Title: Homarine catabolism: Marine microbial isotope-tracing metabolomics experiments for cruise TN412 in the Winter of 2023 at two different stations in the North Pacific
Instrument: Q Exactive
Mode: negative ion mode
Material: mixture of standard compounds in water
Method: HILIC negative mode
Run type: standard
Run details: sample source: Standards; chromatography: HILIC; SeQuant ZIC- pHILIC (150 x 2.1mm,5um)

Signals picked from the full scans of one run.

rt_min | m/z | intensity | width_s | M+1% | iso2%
8.50 | 94.004 | 8.9e4 | 11 | - | -
8.50 | 180.077 | 8.3e4 | 4 | - | -
8.50 | 143.035 | 7.3e4 | 23 | - | -
8.50 | 241.084 | 5.3e4 | 23 | - | -
8.51 | 228.089 | 8.5e4 | 12 | - | -
8.51 | 201.089 | 6.5e4 | 24 | - | -
8.51 | 255.100 | 5.9e4 | 44 | - | -
8.51 | 93.045 | 5.9e4 | 32 | - | -
8.51 | 268.071 | 5.0e4 | 15 | - | -
8.51 | 108.044 | 4.6e4 | 12 | - | -
8.54 | 61.017 | 2.1e5 | 7 | - | -
8.54 | 61.027 | 8.1e4 | 60 | - | -
8.56 | 190.073 | 2.4e5 | 12 | - | -
8.56 | 202.073 | 2.3e5 | 24 | - | -
8.56 | 162.078 | 1.8e5 | 12 | - | -
8.56 | 117.020 | 1.1e5 | 20 | - | -
8.56 | 178.062 | 7.8e4 | 45 | - | -
8.56 | 158.035 | 7.7e4 | 29 | - | -
8.56 | 151.050 | 7.2e4 | 19 | - | -
8.56 | 187.073 | 7.0e4 | 15 | - | -
8.56 | 72.992 | 6.6e4 | 36 | - | -
8.56 | 176.046 | 6.3e4 | 17 | - | -
8.56 | 205.073 | 6.3e4 | 22 | - | -
8.56 | 121.059 | 6.1e4 | 32 | - | -
8.56 | 218.105 | 6.1e4 | 21 | - | -
8.56 | 226.073 | 6.0e4 | 8 | - | -
8.56 | 151.070 | 5.9e4 | 22 | - | -
8.56 | 178.073 | 5.6e4 | 6 | - | -
8.56 | 187.098 | 5.4e4 | 11 | - | -
8.56 | 85.040 | 5.2e4 | 9 | - | -
8.56 | 257.116 | 5.1e4 | 13 | - | -
8.56 | 187.081 | 5.1e4 | 25 | - | -
8.57 | 162.959 | 5.2e4 | 19 | - | -
8.57 | 188.939 | 4.8e4 | 31 | - | -
8.59 | 173.046 | 1.4e5 | 6 | - | -
8.59 | 119.035 | 7.1e4 | 19 | - | -
8.59 | 109.051 | 6.4e4 | 17 | - | -
8.59 | 99.055 | 5.7e4 | 32 | - | -
8.61 | 123.055 | 4.6e5 | 13 | 8 | -
8.61 | 144.056 | 3.1e5 | 7 | - | -
8.61 | 172.062 | 2.4e5 | 19 | - | -
8.61 | 135.067 | 1.7e5 | 22 | - | -
8.61 | 142.040 | 9.8e4 | 11 | - | -
8.61 | 211.074 | 7.6e4 | 13 | - | -
8.61 | 191.057 | 7.5e4 | 23 | - | -
8.61 | 229.084 | 7.1e4 | 12 | - | -
8.61 | 139.062 | 5.3e4 | 10 | - | -
8.61 | 135.019 | 5.3e4 | 15 | - | -
8.61 | 165.041 | 5.2e4 | 28 | - | -
8.61 | 108.032 | 5.0e4 | 20 | - | -
8.62 | 160.051 | 1.6e5 | 27 | - | -
8.62 | 210.078 | 1.5e5 | 23 | - | -
8.62 | 237.089 | 7.7e4 | 13 | - | -
8.62 | 137.054 | 5.3e4 | 18 | - | -
8.64 | 215.093 | 5.6e4 | 22 | - | -
8.67 | 243.100 | 8.3e4 | 29 | - | -
8.67 | 119.048 | 6.6e4 | 54 | - | -
8.68 | 61.001 | 3.6e5 | 51 | - | -
8.70 | 246.930 | 5.8e4 | 22 | - | -
8.71 | 284.268 | 5.1e4 | 29 | - | -
8.71 | 215.009 | 4.8e4 | 55 | - | -
8.73 | 85.040 | 4.7e4 | 13 | - | -
8.78 | 243.082 | 2.0e5 | 12 | - | -
8.79 | 264.060 | 9.6e4 | 12 | - | -
8.81 | 61.004 | 7.5e4 | 22 | - | -
8.82 | 283.078 | 3.8e5 | 20 | - | -
8.82 | 61.017 | 2.1e5 | 15 | - | -
8.82 | 100.039 | 1.9e5 | 33 | - | -
8.82 | 256.059 | 1.0e5 | 21 | - | -
8.82 | 282.058 | 8.0e4 | 15 | - | -
8.82 | 211.912 | 5.0e4 | 24 | - | -
8.82 | 304.053 | 5.0e4 | 8 | - | -
8.84 | 66.009 | 4.6e5 | 14 | - | -
8.84 | 108.019 | 3.1e5 | 18 | - | -
8.84 | 84.019 | 1.5e5 | 9 | - | -
8.85 | 154.061 | 4.6e4 | 43 | - | -
8.87 | 187.098 | 5.5e4 | 20 | - | -
8.87 | 149.054 | 5.4e4 | 35 | - | -
8.88 | 172.070 | 6.3e4 | 15 | - | -
8.88 | 99.925 | 5.1e4 | 12 | - | -
8.88 | 151.070 | 4.8e4 | 7 | - | -
8.95 | 170.996 | 1.3e5 | 72 | - | -
8.95 | 133.014 | 9.6e4 | 5 | - | -
8.95 | 212.132 | 4.6e4 | 38 | - | -
9.01 | 133.015 | 1.4e5 | 8 | - | -
9.01 | 211.912 | 4.7e4 | 17 | - | -
9.02 | 135.055 | 1.6e5 | 17 | - | -
9.02 | 61.004 | 5.7e4 | 5 | - | -
9.04 | 61.017 | 4.3e5 | 6 | - | -
9.04 | 90.970 | 3.1e5 | 59 | - | -
9.04 | 156.056 | 1.5e5 | 14 | - | -
9.04 | 96.976 | 1.2e5 | 74 | - | -
9.04 | 213.089 | 1.2e5 | 6 | - | -
9.04 | 113.035 | 9.9e4 | 18 | - | -
9.04 | 76.003 | 9.0e4 | 4 | - | -
9.04 | 117.020 | 8.6e4 | 7 | - | -
9.04 | 191.057 | 8.5e4 | 6 | - | -
9.04 | 228.089 | 8.2e4 | 12 | - | -
9.04 | 243.100 | 6.2e4 | 9 | - | -
9.04 | 151.070 | 6.2e4 | 5 | - | -
9.04 | 151.050 | 5.3e4 | 9 | - | -
9.04 | 229.084 | 5.1e4 | 17 | - | -
9.04 | 112.051 | 5.0e4 | 22 | - | -
9.05 | 172.023 | 1.5e5 | 9 | - | -
9.05 | 190.022 | 9.0e4 | 13 | - | -
9.05 | 212.017 | 6.5e4 | 46 | - | -
9.07 | 76.969 | 4.1e5 | 115 | - | -
9.07 | 90.009 | 3.4e5 | 9 | - | -
9.07 | 89.013 | 2.0e5 | 9 | - | -
9.07 | 199.073 | 7.8e4 | 6 | - | -
9.07 | 176.057 | 6.8e4 | 8 | - | -
9.07 | 172.051 | 5.8e4 | 7 | - | -
9.07 | 211.074 | 5.5e4 | 5 | - | -
9.07 | 218.105 | 5.1e4 | 20 | - | -
9.07 | 201.089 | 5.1e4 | 17 | - | -
9.07 | 61.004 | 4.9e4 | 8 | - | -
9.07 | 131.060 | 4.7e4 | 8 | - | -
9.07 | 224.094 | 4.7e4 | 8 | - | -
9.09 | 213.074 | 1.5e5 | 17 | - | -
9.09 | 140.965 | 1.4e5 | 92 | - | -
9.09 | 158.035 | 5.2e4 | 31 | - | -
9.09 | 230.015 | 4.7e4 | 11 | - | -
9.15 | 180.957 | 9.1e4 | 55 | - | -
9.15 | 61.036 | 7.5e4 | 26 | - | -
9.19 | 172.957 | 1.5e5 | 43 | - | -
9.19 | 61.017 | 1.3e5 | 6 | - | -
9.21 | 154.947 | 7.2e4 | 49 | - | -
9.24 | 111.055 | 2.0e5 | 6 | - | -
9.24 | 152.970 | 5.3e4 | 14 | - | -
9.26 | 79.956 | 1.3e5 | 15 | - | -
9.26 | 359.113 | 1.1e5 | 11 | - | -
9.27 | 80.916 | 3.7e5 | 6 | - | -
9.27 | 90.970 | 3.3e5 | 14 | - | -
9.29 | 300.009 | 1.5e5 | 11 | - | -
9.30 | 78.918 | 3.9e5 | 10 | - | -
9.30 | 61.001 | 1.4e5 | 5 | - | -
9.30 | 142.916 | 7.3e4 | 9 | - | -
9.30 | 139.022 | 5.0e4 | 11 | - | -
9.32 | 213.089 | 8.9e4 | 7 | - | -
9.33 | 302.007 | 1.4e5 | 11 | - | -
9.35 | 66.008 | 3.7e5 | 6 | - | -
9.35 | 121.059 | 7.4e4 | 10 | - | -
9.35 | 84.027 | 6.4e4 | 13 | - | -
9.35 | 123.067 | 4.7e4 | 9 | - | -
9.39 | 368.042 | 1.1e5 | 12 | - | -
9.39 | 151.025 | 9.0e4 | 10 | - | -
9.39 | 308.968 | 6.0e4 | 11 | - | -
9.42 | 61.017 | 2.1e5 | 7 | - | -
9.42 | 93.045 | 1.3e5 | 16 | - | -
9.42 | 211.912 | 5.2e4 | 9 | - | -
9.43 | 101.060 | 1.1e5 | 34 | - | -
9.43 | 242.104 | 6.1e4 | 23 | - | -
9.43 | 256.236 | 5.4e4 | 17 | - | -
9.45 | 156.942 | 6.9e4 | 72 | - | -
9.48 | 66.008 | 4.4e5 | 6 | - | -
9.48 | 65.997 | 3.2e5 | 21 | - | -
9.48 | 97.040 | 2.5e5 | 18 | - | -
9.48 | 76.987 | 2.1e5 | 4 | - | -
9.48 | 110.043 | 1.5e5 | 10 | - | -
9.48 | 104.024 | 1.3e5 | 18 | - | -
9.48 | 98.035 | 1.1e5 | 5 | - | -
9.48 | 228.089 | 1.1e5 | 18 | - | -
9.48 | 169.051 | 7.4e4 | 16 | - | -
9.48 | 117.019 | 6.7e4 | 19 | - | -
9.48 | 211.073 | 6.0e4 | 22 | - | -
9.48 | 116.034 | 5.6e4 | 5 | - | -
9.48 | 237.089 | 5.4e4 | 11 | - | -
9.49 | 125.035 | 1.6e5 | 18 | - | -
9.49 | 268.071 | 6.1e4 | 56 | - | -
9.51 | 151.051 | 7.2e4 | 19 | - | -
9.51 | 212.132 | 5.1e4 | 32 | - | -
9.53 | 61.001 | 2.3e5 | 7 | - | -
9.53 | 79.956 | 1.2e5 | 11 | - | -
9.53 | 61.036 | 6.3e4 | 5 | - | -
9.53 | 216.964 | 6.0e4 | 7 | - | -
9.54 | 96.056 | 2.2e5 | 24 | - | -
9.54 | 164.082 | 1.1e5 | 18 | - | -
9.54 | 194.982 | 1.0e5 | 7 | - | -
9.54 | 156.000 | 1.0e5 | 8 | - | -
9.54 | 176.983 | 8.5e4 | 7 | - | -
9.54 | 199.062 | 6.3e4 | 7 | - | -
9.54 | 243.100 | 5.8e4 | 24 | - | -
9.54 | 172.070 | 5.3e4 | 11 | - | -
9.56 | 376.092 | 2.2e5 | 10 | - | -
9.56 | 136.990 | 6.7e4 | 14 | - | -
9.56 | 101.034 | 4.9e4 | 18 | - | -
9.59 | 111.055 | 3.0e5 | 23 | - | -
9.59 | 187.098 | 4.9e4 | 11 | - | -
9.59 | 115.050 | 4.7e4 | 18 | - | -
9.62 | 90.970 | 4.3e5 | 19 | - | -
9.62 | 315.096 | 8.8e4 | 10 | - | -
9.63 | 315.084 | 1.1e5 | 11 | - | -
9.63 | 137.046 | 5.4e4 | 14 | - | -
9.63 | 275.104 | 4.9e4 | 10 | - | -
9.63 | 72.992 | 4.9e4 | 12 | - | -
9.63 | 137.940 | 4.7e4 | 15 | - | -
9.65 | 61.004 | 5.5e4 | 12 | - | -
9.66 | 128.034 | 1.5e5 | 13 | - | -
9.66 | 161.083 | 1.3e5 | 22 | - | -
9.66 | 115.014 | 5.7e4 | 12 | - | -
